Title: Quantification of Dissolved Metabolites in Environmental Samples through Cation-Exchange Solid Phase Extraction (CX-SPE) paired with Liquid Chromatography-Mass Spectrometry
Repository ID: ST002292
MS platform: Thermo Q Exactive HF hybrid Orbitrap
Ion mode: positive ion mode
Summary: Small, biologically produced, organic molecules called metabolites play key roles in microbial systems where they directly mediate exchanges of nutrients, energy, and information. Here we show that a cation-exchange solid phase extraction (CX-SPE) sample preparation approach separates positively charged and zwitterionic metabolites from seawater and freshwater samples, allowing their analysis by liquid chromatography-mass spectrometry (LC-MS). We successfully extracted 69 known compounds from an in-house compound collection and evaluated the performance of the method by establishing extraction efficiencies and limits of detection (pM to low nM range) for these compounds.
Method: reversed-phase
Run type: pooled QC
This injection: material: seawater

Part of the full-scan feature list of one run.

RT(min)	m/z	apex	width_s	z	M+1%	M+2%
7.73	213.797	1.6e5	4	-	-	-
7.73	342.117	1.4e5	3	-	-	-
7.73	391.065	1.4e5	4	-	-	-
7.73	312.943	1.3e5	5	-	-	-
7.73	354.089	1.3e5	6	-	-	-
7.73	286.614	1.2e5	4	-	-	-
7.73	350.175	1.2e5	9	-	-	-
7.73	216.561	1.2e5	5	-	-	-
7.73	444.199	1.2e5	4	-	-	-
7.73	543.141	1.1e5	3	-	-	-
7.73	356.059	1.0e5	5	-	-	-
7.73	342.613	9.4e4	2	-	-	-
7.73	229.086	8.7e4	4	-	-	-
7.73	384.088	7.2e4	2	-	-	-
7.74	362.615	2.5e5	3	-	-	-
7.74	364.118	2.4e5	6	-	-	-
7.74	361.622	1.0e5	5	-	-	-
7.74	545.122	1.0e5	5	-	-	-
7.74	159.025	9.2e4	5	-	-	-
7.74	440.152	3.5e5	2	1	31	-
7.74	295.105	2.9e5	5	-	-	-
7.74	180.575	2.4e5	4	-	-	-
7.74	404.583	2.3e5	5	-	-	-
7.74	716.174	2.0e5	5	-	-	-
7.74	491.110	1.8e5	4	-	-	-
7.74	210.572	1.8e5	3	-	-	-
7.74	320.074	1.3e5	5	-	-	-
7.74	382.091	1.1e5	5	-	-	-
7.74	613.153	1.1e5	3	-	-	-
7.74	252.973	1.0e5	2	-	-	-
7.74	280.993	8.6e4	8	-	-	-
7.75	197.048	3.4e5	5	-	-	-
7.75	181.072	3.1e5	4	-	-	-
7.75	200.045	2.4e5	6	-	-	-
7.75	329.040	2.3e5	7	-	-	-
7.75	425.097	1.9e5	5	-	-	-
7.75	197.046	1.9e5	6	-	-	-
7.75	214.132	1.6e5	3	-	-	-
7.75	405.115	1.5e5	2	-	-	-
7.75	180.544	1.3e5	7	-	-	-
7.75	214.147	1.2e5	5	-	-	-
7.75	214.045	1.1e5	2	-	-	-
7.75	255.076	1.1e5	1	-	-	-
7.75	318.555	1.1e5	3	-	-	-
7.75	271.184	7.6e4	7	-	-	-
7.75	185.559	7.1e4	2	-	-	-
7.76	160.030	5.3e5	4	-	-	-
7.76	188.561	3.1e5	4	-	-	-
7.76	348.274	2.5e5	4	-	-	-
7.76	450.083	1.9e5	5	-	-	-
7.76	316.053	1.6e5	5	-	-	-
7.76	267.601	1.3e5	1	-	-	-
7.76	168.546	1.2e5	3	-	-	-
7.76	255.011	1.2e5	7	-	-	-
7.76	192.057	8.2e4	3	-	-	-
7.76	152.041	7.3e4	3	-	-	-
7.76	190.058	6.1e5	4	2	27	-
7.76	175.535	1.9e5	3	-	-	-
7.76	219.101	1.4e5	3	-	-	-
7.76	321.050	1.2e5	7	-	-	-
7.76	184.540	1.1e5	6	-	-	-
7.76	203.106	1.0e5	4	-	-	-
7.77	209.573	3.2e5	4	2	23	-
7.77	324.032	9.4e4	3	-	-	-
7.77	295.227	7.7e4	3	-	-	-
7.77	241.049	7.7e4	3	-	-	-
7.77	194.154	7.3e4	13	-	-	-
7.77	331.037	7.1e4	3	-	-	-
7.77	91.028	6.6e4	9	-	-	-
7.77	180.573	1.5e5	7	-	-	-
7.77	227.070	1.4e5	3	-	-	-
7.78	228.061	1.3e5	3	-	-	-
7.78	159.560	8.6e4	3	-	-	-
7.78	291.113	2.4e5	3	-	-	-
7.78	177.091	2.1e5	4	-	-	-
7.78	253.041	8.8e4	3	-	-	-
7.79	317.139	1.1e5	3	-	-	-
7.79	227.983	7.6e4	57	-	-	-
7.79	208.079	7.6e4	4	-	-	-
7.79	447.347	2.4e5	2	-	-	-
7.79	120.024	1.2e5	53	-	-	-
7.79	392.288	1.2e5	1	-	-	-
7.79	195.994	1.1e5	250	-	-	-
7.80	102.092	2.7e5	20	-	-	-
7.80	128.951	1.7e5	149	-	-	-
7.80	144.043	7.6e4	76	-	-	-
7.81	258.207	9.8e4	3	-	-	-
7.81	233.117	9.1e4	4	-	-	-
7.81	217.122	8.3e4	12	-	-	-
7.81	235.133	7.9e4	4	-	-	-
7.81	304.176	2.5e5	3	1	17	-
7.81	116.002	1.8e5	124	-	-	-
7.81	113.060	1.3e5	4	-	-	-
7.82	102.013	9.3e4	43	-	-	-
7.82	309.131	8.6e4	3	-	-	-
7.82	315.149	1.2e5	12	-	-	-
7.82	129.052	6.9e4	26	-	-	-
7.83	111.021	4.4e5	1	-	-	-
7.83	242.121	8.8e4	3	-	-	-
7.83	270.152	1.1e5	3	-	-	-
7.84	219.138	6.2e5	3	1	14	-
7.84	225.094	5.3e5	4	1	14	6
7.85	183.988	7.2e4	7	-	-	-
7.85	268.064	1.2e5	15	-	-	-
7.86	181.065	9.6e4	3	-	-	-
7.86	99.532	1.0e5	11	-	-	-
7.87	125.038	1.5e5	280	-	-	-
7.87	225.091	1.3e5	3	-	-	-
7.87	110.519	9.9e4	154	-	-	-
7.88	265.104	1.2e5	3	-	-	-
7.89	156.991	1.7e5	17	-	-	-
7.89	199.169	7.5e4	7	-	-	-
7.89	111.021	4.3e5	4	-	-	-
7.89	209.077	2.3e5	8	-	-	-
7.89	208.597	1.6e5	3	2	29	-
7.90	300.217	3.0e5	3	1	17	-
7.90	277.141	1.2e5	3	-	-	-
7.90	195.138	1.5e5	4	-	-	-
7.90	171.138	6.9e4	4	-	-	-
7.91	260.201	7.2e4	4	-	-	-
7.92	148.018	1.5e5	74	-	-	-
7.92	262.238	8.0e4	13	-	-	-
7.92	222.565	7.0e4	2	-	-	-
7.93	172.170	4.0e5	3	1	13	-
7.93	283.097	1.8e5	3	1	28	-
7.93	247.133	8.8e4	3	-	-	-
7.93	182.009	6.7e4	4	-	-	-
7.94	98.512	4.0e5	212	-	-	-
7.94	150.014	9.8e4	84	-	-	-
7.94	364.191	8.9e4	6	-	-	-
7.94	111.021	4.5e5	3	-	-	-
7.94	193.564	2.4e5	5	2	22	-
7.94	186.185	2.3e5	4	-	-	-
7.94	189.091	7.6e4	8	-	-	-
7.95	130.008	4.2e5	89	-	-	-
7.95	266.173	1.5e5	5	-	-	-
7.95	282.113	6.5e4	3	-	-	-
7.95	124.041	1.3e5	84	-	-	-
7.96	183.989	6.6e4	4	-	-	-
7.96	171.034	5.4e5	126	-	-	-
7.96	289.249	1.9e5	4	1	16	-
7.96	331.133	1.1e5	5	-	-	-
7.97	111.021	4.4e5	2	-	-	-
7.97	319.139	3.1e5	3	1	16	-
7.97	364.197	2.0e5	3	1	15	-
7.97	341.121	1.6e5	3	1	21	-
7.97	167.999	1.2e5	209	-	-	-
7.97	273.097	8.1e4	3	-	-	-
7.97	269.147	5.8e5	3	-	-	-
7.97	292.223	2.9e5	3	1	14	-
7.97	130.086	1.4e5	3	-	-	-
7.97	384.181	9.3e4	5	-	-	-
7.98	247.165	5.9e5	3	1	12	-
7.99	391.284	5.2e5	1	1	29	-
7.99	143.997	3.6e5	100	-	-	-
7.99	447.347	2.8e5	1	-	-	-
7.99	231.159	1.4e5	2	-	-	-
7.99	131.974	8.6e4	51	-	-	-
7.99	306.025	7.9e4	7	-	-	-
7.99	126.990	7.9e4	107	-	-	-
7.99	222.504	7.6e4	14	-	-	-
8.00	183.988	6.4e4	3	-	-	-
8.00	421.048	1.8e5	8	-	-	-
8.00	192.565	1.2e5	3	-	-	-
8.01	268.154	1.5e5	4	-	-	-
8.01	190.050	1.9e5	5	-	-	-
8.01	232.191	6.8e4	9	-	-	-
8.02	245.079	3.2e5	4	1	14	-
8.02	423.045	7.7e4	7	-	-	-
8.03	111.021	4.7e5	9	-	-	-
8.03	179.107	1.3e5	5	-	-	-
8.04	467.153	9.0e4	4	-	-	-
8.05	111.985	6.9e4	31	-	-	-
8.06	236.074	8.7e4	2	-	-	-
8.06	264.105	7.9e4	3	-	-	-
8.06	215.164	7.2e4	3	-	-	-
8.07	219.047	2.6e5	4	1	13	-
8.07	229.123	6.5e4	5	-	-	-
8.07	211.054	1.5e5	3	-	-	-
8.07	225.091	1.1e5	11	-	-	-
8.07	198.527	8.4e4	3	-	-	-
8.08	252.243	1.8e5	10	-	-	-
8.08	155.994	1.8e5	291	-	-	-
8.08	151.035	6.2e5	353	-	-	-
8.08	276.196	1.2e5	3	1	25	-
8.09	291.113	8.0e4	3	-	-	-
8.10	209.077	1.5e5	7	-	-	-
8.10	158.981	1.2e5	345	-	-	-
8.10	331.190	8.3e4	5	-	-	-
8.10	235.075	7.2e4	3	-	-	-
8.10	102.092	3.0e5	14	-	-	-
8.10	113.036	9.1e4	22	-	-	-
8.11	478.151	8.6e4	4	-	-	-
8.12	132.004	9.6e4	148	-	-	-
8.12	199.169	9.6e4	3	-	-	-
8.13	255.102	1.0e5	3	-	-	-
8.13	245.117	1.2e5	3	-	-	-
8.13	281.999	7.0e4	3	-	-	-
8.13	271.133	7.0e4	3	-	-	-
8.14	233.117	3.4e5	3	1	15	-
8.14	167.548	2.0e5	5	-	-	-
8.14	336.159	7.2e4	6	-	-	-
8.14	152.995	2.4e5	312	-	-	-
8.14	284.128	8.6e4	12	-	-	-
8.14	278.175	6.6e4	3	-	-	-
8.15	181.090	1.3e5	33	-	-	-
8.17	141.983	6.4e4	49	-	-	-
8.17	223.163	1.1e5	39	-	-	-
8.17	119.090	6.4e4	244	-	-	-
8.18	284.222	1.4e5	3	-	-	-
8.18	267.138	9.0e4	4	-	-	-
8.18	432.118	8.9e4	6	-	-	-
8.19	239.164	3.7e5	4	1	15	-
8.19	256.191	1.7e5	3	-	-	-
8.19	191.107	1.4e5	4	-	-	-
8.19	315.149	8.9e4	6	-	-	-
8.21	183.988	7.1e4	10	-	-	-
8.22	209.077	1.3e5	1	-	-	-
8.22	200.570	1.1e5	3	2	26	-
8.23	297.112	1.0e5	3	-	-	-
8.23	279.102	9.5e4	3	-	-	-
8.23	221.084	9.0e4	3	-	-	-
8.23	90.526	5.5e5	195	-	-	-
8.23	267.207	6.7e4	16	-	-	-
8.24	111.021	4.6e5	11	-	-	-
8.24	201.091	1.0e5	4	-	-	-
8.24	222.504	7.4e4	3	-	-	-
8.26	152.036	8.5e4	260	-	-	-
8.27	183.988	6.4e4	2	-	-	-
8.28	156.991	1.6e5	11	-	-	-
8.28	255.944	1.3e5	199	-	-	-
8.28	448.248	7.4e4	4	1	36	-
8.29	141.051	1.2e5	124	-	-	-
8.29	209.077	1.4e5	7	-	-	-
8.29	371.233	6.7e4	5	-	-	-
8.30	319.133	2.7e5	4	1	24	-
8.30	460.194	8.6e4	10	-	-	-
8.30	341.244	8.3e4	9	-	-	-
8.30	209.096	6.7e4	3	-	-	-
8.30	101.985	1.2e5	218	-	-	-
8.30	162.984	6.5e4	214	-	-	-
8.31	237.091	1.8e5	6	1	21	-
8.32	102.092	2.8e5	14	-	-	-
8.32	255.102	2.2e5	3	1	26	-
8.32	421.048	7.8e4	6	-	-	-
8.33	189.091	9.8e4	3	-	-	-
8.33	188.563	5.0e5	13	-	-	-
8.36	169.009	9.5e4	296	-	-	-
8.36	257.168	9.1e4	18	-	-	-
8.36	156.991	1.8e5	6	-	-	-
8.37	142.034	1.3e5	149	-	-	-
8.37	440.153	8.2e4	3	-	-	-
8.37	222.503	7.4e4	3	-	-	-
8.38	275.164	2.1e5	5	-	-	-
8.38	350.175	7.0e4	5	-	-	-
8.38	94.546	1.3e5	12	-	-	-
8.38	153.033	9.6e4	261	-	-	-
8.39	392.134	2.6e5	6	1	20	-
8.39	397.090	9.0e4	5	-	-	-
8.39	364.089	7.3e4	3	-	-	-
8.40	256.137	3.9e5	3	1	16	-
8.40	420.165	1.1e5	6	-	-	-
8.40	261.092	6.7e4	3	-	-	-
8.40	412.067	6.6e4	6	-	-	-
8.40	208.558	6.5e4	3	-	-	-
8.40	200.572	5.9e5	3	2	26	-
8.40	284.168	5.3e5	3	1	15	-
8.40	299.142	7.3e4	3	-	-	-
8.41	111.537	7.1e4	19	-	-	-
8.41	184.003	1.4e5	318	-	-	-
8.41	209.077	1.3e5	18	-	-	-
8.42	95.086	6.6e4	15	-	-	-
8.43	126.005	7.3e4	51	-	-	-
8.43	315.159	7.9e4	3	-	-	-
8.43	109.102	6.6e4	15	-	-	-
8.44	94.546	1.1e5	11	-	-	-
8.44	211.169	1.0e5	9	-	-	-
8.44	267.102	8.4e4	3	-	-	-
8.46	199.988	3.2e5	32	-	-	-
8.46	273.254	3.2e5	8	1	16	-
8.46	251.107	3.0e5	3	1	17	-
8.47	111.021	4.7e5	6	-	-	-
8.47	269.117	1.9e5	3	1	21	-
8.47	223.112	1.2e5	3	-	-	-
8.47	193.159	1.0e5	7	-	-	-
8.47	528.130	6.8e4	5	-	-	-
8.47	250.178	2.7e5	9	1	19	-
8.48	252.243	1.5e5	11	1	20	-
8.48	354.170	6.9e4	5	-	-	-
8.48	211.075	2.2e5	3	1	14	-
8.48	319.133	9.8e4	6	-	-	-
8.50	95.050	5.0e5	61	-	-	-
8.51	470.233	7.7e4	5	-	-	-
8.52	331.133	1.3e5	5	1	29	-
8.53	228.105	1.1e5	5	-	-	-
8.53	412.176	7.8e4	4	1	32	-
8.53	172.170	6.0e5	3	1	10	-
8.53	94.547	7.6e4	5	-	-	-
8.55	106.029	8.8e4	64	-	-	-
8.55	201.560	7.7e4	7	-	-	-
8.55	191.107	1.2e5	6	-	-	-
8.56	268.180	1.2e5	4	-	-	-
8.56	199.169	8.0e4	5	-	-	-
8.56	111.021	4.4e5	7	-	-	-
8.56	237.091	1.8e5	4	1	19	-
8.56	255.102	1.6e5	4	1	15	-
8.56	222.504	6.6e4	5	-	-	-
8.58	370.295	3.4e5	3	1	23	-
8.58	246.149	1.0e5	3	-	-	-
8.58	345.170	6.8e4	3	-	-	-
8.60	277.216	1.0e5	5	-	-	-
8.60	284.041	3.2e5	13	1	16	9
8.60	295.227	1.8e5	5	1	24	-
8.60	311.185	1.8e5	7	-	-	-
8.60	341.232	6.8e4	3	-	-	-
8.61	188.563	4.3e5	9	-	-	-
8.61	376.270	2.4e5	5	1	22	-
8.61	271.003	1.4e5	9	-	-	-
8.61	247.133	7.0e4	3	-	-	-
8.62	245.175	1.1e5	3	-	-	-
8.63	178.991	8.4e4	208	-	-	-
8.64	335.128	7.7e4	3	-	-	-
8.64	259.133	6.9e4	7	-	-	-
8.65	450.140	2.8e5	4	1	29	-
8.65	94.546	1.1e5	9	-	-	-
8.66	478.171	1.1e5	5	1	30	-
8.66	455.095	8.5e4	4	-	-	-
8.69	111.021	4.0e5	2	-	-	-
8.69	226.123	6.7e4	3	-	-	-
8.69	183.080	1.7e5	1	-	-	-
8.69	277.180	1.1e5	3	-	-	-
8.70	219.607	8.4e4	3	-	-	-
8.71	277.084	3.1e5	2	1	19	-
8.71	375.102	2.2e5	3	1	24	-
8.71	238.123	1.8e5	2	-	-	-
8.71	183.080	1.8e5	2	-	-	-
8.71	380.081	1.7e5	3	-	-	-
8.71	300.159	1.5e5	3	-	-	-
8.71	198.185	7.4e4	4	-	-	-
8.72	188.055	2.1e5	3	-	-	-
8.72	343.296	1.5e5	3	-	-	-
8.72	200.579	6.7e4	2	-	-	-
8.72	165.070	6.4e4	249	-	-	-
8.73	156.991	1.6e5	32	-	-	-
8.74	286.180	2.6e5	3	1	21	-
8.74	404.207	9.2e4	3	-	-	-
8.75	188.563	4.1e5	3	-	-	-
8.75	291.136	1.2e5	6	-	-	-
8.75	102.092	2.4e5	3	-	-	-
8.75	387.180	7.4e4	3	-	-	-
8.75	222.503	6.5e4	6	-	-	-
8.76	333.264	5.1e5	3	1	23	-
8.76	297.243	3.1e5	3	1	17	-
8.76	227.135	2.8e5	2	2	23	-
8.76	279.232	2.1e5	3	1	20	-
8.76	432.238	1.2e5	3	-	-	-
8.76	315.253	1.1e5	3	-	-	-
8.76	355.246	9.5e4	2	-	-	-
8.76	247.133	5.2e5	3	1	17	-
8.76	195.102	3.1e5	16	-	-	-
8.77	292.191	8.7e4	3	-	-	-
8.77	207.560	2.7e5	3	2	32	-
8.77	373.086	1.4e5	3	1	22	-
8.77	335.128	1.1e5	3	-	-	-
8.78	102.092	2.4e5	2	-	-	-
8.79	215.594	8.7e4	6	-	-	-
8.80	270.157	4.1e5	6	1	10	-
8.81	353.215	8.7e4	3	-	-	-
8.81	167.070	1.3e5	18	-	-	-
8.81	104.532	9.2e4	4	-	-	-
8.84	199.988	2.7e5	46	-	-	-
8.84	230.248	1.2e5	7	-	-	-
8.84	224.201	1.1e5	4	-	-	-
8.84	308.258	1.0e5	13	-	-	-
8.85	399.210	1.7e5	3	1	27	-
8.86	102.092	2.5e5	10	-	-	-
8.87	331.190	1.3e5	4	1	25	-
8.88	249.131	1.0e5	4	-	-	-
8.88	376.270	7.0e4	5	-	-	-
8.92	188.563	3.8e5	9	-	-	-
8.93	339.153	1.9e5	7	1	24	-
8.93	269.117	1.3e5	3	-	-	-
8.94	98.995	1.0e5	249	-	-	-
8.95	474.210	2.4e5	8	1	30	-
8.96	314.185	5.8e5	3	1	23	-
8.96	362.123	1.1e5	6	-	-	-
8.96	359.243	9.3e4	3	-	-	-
8.96	135.097	2.1e5	3	1	17	-
8.96	192.096	1.9e5	3	-	-	-
8.96	193.102	8.2e4	2	-	-	-
8.97	313.179	7.7e4	3	-	-	-
8.98	207.174	1.1e5	5	-	-	-
8.99	319.133	2.1e5	4	1	25	-
8.99	226.216	1.1e5	3	-	-	-
9.00	502.222	6.6e4	4	-	-	-
9.00	102.092	2.3e5	5	-	-	-
9.00	219.117	1.2e5	3	-	-	-
9.01	202.070	3.4e5	3	2	27	-
9.01	367.085	7.4e4	3	-	-	-
9.01	195.070	2.9e5	3	2	20	-
